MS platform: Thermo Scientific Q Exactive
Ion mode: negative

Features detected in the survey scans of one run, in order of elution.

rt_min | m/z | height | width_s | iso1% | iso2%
17.53 | 145.971 | 1.8e5 | 2 | - | -
17.53 | 264.008 | 1.6e5 | 6 | - | -
17.53 | 280.968 | 1.2e5 | 3 | - | -
17.53 | 216.060 | 1.2e5 | 1 | - | -
17.54 | 264.934 | 1.6e5 | 5 | - | -
17.54 | 458.909 | 1.4e5 | 2 | - | -
17.54 | 232.979 | 1.3e5 | 3 | - | -
17.54 | 148.062 | 1.2e5 | 3 | - | -
17.54 | 172.958 | 6.0e5 | 3 | - | -
17.54 | 264.953 | 2.9e5 | 5 | - | -
17.54 | 392.938 | 2.6e5 | 6 | - | -
17.54 | 248.985 | 2.5e5 | 7 | - | -
17.54 | 178.934 | 2.2e5 | 13 | - | -
17.54 | 376.906 | 1.9e5 | 4 | - | -
17.54 | 205.974 | 1.7e5 | 10 | - | -
17.54 | 164.978 | 1.6e5 | 11 | - | -
17.54 | 256.921 | 1.5e5 | 7 | - | -
17.54 | 411.980 | 1.5e5 | 4 | - | -
17.54 | 474.941 | 1.5e5 | 3 | - | -
17.54 | 235.953 | 1.3e5 | 2 | - | -
17.54 | 274.960 | 1.2e5 | 4 | - | -
17.55 | 116.929 | 9.3e5 | 18 | - | -
17.55 | 100.986 | 8.3e5 | 3 | - | -
17.55 | 304.939 | 4.5e5 | 8 | - | -
17.55 | 306.919 | 3.1e5 | 9 | - | -
17.55 | 326.909 | 2.0e5 | 5 | - | -
17.55 | 354.924 | 1.9e5 | 5 | - | -
17.55 | 101.011 | 1.5e5 | 11 | - | -
17.55 | 258.986 | 8.5e5 | 13 | - | -
17.55 | 158.939 | 2.2e5 | 4 | - | -
17.55 | 388.922 | 2.1e5 | 7 | - | -
17.55 | 244.963 | 2.0e5 | 7 | - | -
17.56 | 310.935 | 5.4e5 | 7 | - | -
17.56 | 85.999 | 5.2e5 | 4 | - | -
17.56 | 320.913 | 1.9e5 | 9 | - | -
17.56 | 248.960 | 2.9e5 | 10 | - | -
17.56 | 294.903 | 2.5e5 | 12 | - | -
17.56 | 255.233 | 2.4e5 | 29 | - | -
17.56 | 244.905 | 2.2e5 | 10 | - | -
17.56 | 100.004 | 1.9e5 | 3 | - | -
